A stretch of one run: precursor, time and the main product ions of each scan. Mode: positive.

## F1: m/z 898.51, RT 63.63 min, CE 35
751.62 (42), 810.54 (100), 811.50 (72), 835.25 (42), 848.71 (44), 857.52 (35), 864.29 (50), 874.55 (39), 881.21 (61), 882.94 (61), 886.89 (46)

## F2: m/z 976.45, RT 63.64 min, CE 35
511.37 (17), 512.49 (7), 582.43 (8), 704.48 (20), 705.53 (19), 732.37 (9), 733.48 (7), 750.48 (10), 751.37 (10), 802.53 (7), 828.75 (9), 829.59 (11), 830.61 (8), 847.53 (86), 848.54 (100), 930.65 (6), 958.50 (17), 959.52 (23)

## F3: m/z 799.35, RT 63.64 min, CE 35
406.08 (87), 713.51 (43), 739.22 (63), 745.49 (61), 763.02 (40), 765.32 (72), 768.98 (98), 771.39 (59), 778.80 (58), 779.64 (100), 781.40 (74), 782.86 (50), 783.68 (60), 784.90 (81), 786.52 (78)

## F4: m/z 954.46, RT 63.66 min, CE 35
394.92 (15), 466.19 (58), 467.29 (26), 489.22 (73), 490.30 (44), 560.30 (32), 563.41 (12), 564.35 (18), 659.65 (9), 682.02 (11), 683.18 (8), 710.23 (100), 711.19 (82), 713.09 (11), 908.09 (11), 929.48 (11), 936.57 (16), 944.36 (10)

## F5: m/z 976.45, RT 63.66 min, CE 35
511.36 (23), 582.42 (6), 681.42 (5), 704.45 (22), 705.52 (17), 732.42 (11), 733.38 (10), 750.47 (8), 751.59 (5), 785.56 (5), 828.54 (5), 829.50 (16), 830.55 (8), 847.52 (100), 848.51 (75), 930.41 (7), 958.49 (27), 959.51 (19)

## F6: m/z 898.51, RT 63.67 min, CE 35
805.32 (25), 807.10 (37), 810.61 (80), 811.64 (39), 821.55 (23), 824.73 (20), 830.98 (23), 835.37 (26), 840.44 (25), 864.55 (34), 869.68 (37), 879.27 (23), 881.07 (39), 882.94 (100), 887.03 (19)

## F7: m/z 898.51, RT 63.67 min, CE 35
802.62 (25), 810.58 (100), 811.59 (48), 812.66 (26), 834.95 (27), 858.48 (35), 860.02 (35), 862.04 (64), 863.15 (40), 864.41 (73), 865.15 (30), 869.22 (34), 875.04 (28), 881.35 (79), 882.32 (32), 883.00 (54), 885.62 (29), 886.98 (32)

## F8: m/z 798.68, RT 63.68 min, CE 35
405.93 (27), 738.98 (34), 768.85 (71), 771.32 (27), 774.33 (35), 774.93 (34), 777.79 (21), 779.38 (33), 781.96 (37), 783.49 (100), 785.19 (26), 786.88 (21), 789.89 (27)

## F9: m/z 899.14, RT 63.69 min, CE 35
810.58 (99), 811.68 (40), 830.60 (23), 831.42 (27), 835.19 (33), 857.72 (24), 862.94 (18), 868.54 (21), 874.84 (30), 878.67 (30), 881.21 (100), 883.14 (36)

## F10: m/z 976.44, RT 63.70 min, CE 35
511.35 (20), 582.44 (5), 681.46 (8), 704.47 (26), 705.60 (14), 732.40 (13), 733.43 (6), 750.52 (8), 751.62 (5), 785.61 (6), 828.68 (4), 829.49 (12), 830.54 (5), 847.50 (100), 848.53 (75), 930.48 (5), 958.52 (24), 959.50 (17)

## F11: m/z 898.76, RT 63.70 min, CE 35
736.36 (42), 765.02 (42), 803.47 (37), 809.75 (39), 810.57 (100), 811.62 (42), 862.54 (52), 864.51 (32), 867.96 (46), 874.73 (51), 878.60 (44), 883.27 (44)

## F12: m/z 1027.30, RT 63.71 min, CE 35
810.54 (70), 834.82 (49), 942.29 (47), 952.03 (45), 960.68 (77), 962.55 (64), 971.35 (42), 989.64 (59), 994.34 (60), 1000.51 (48), 1001.48 (100), 1002.48 (69), 1005.31 (52), 1006.40 (95), 1008.54 (78), 1009.24 (62), 1010.96 (72), 1011.75 (42)

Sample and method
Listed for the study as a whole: food metagenome, blank sample
Acquired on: LTQ-FT (Thermo Fisher Scientific)
This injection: organism: food metagenome; food: Cheese (Parmesan)
Data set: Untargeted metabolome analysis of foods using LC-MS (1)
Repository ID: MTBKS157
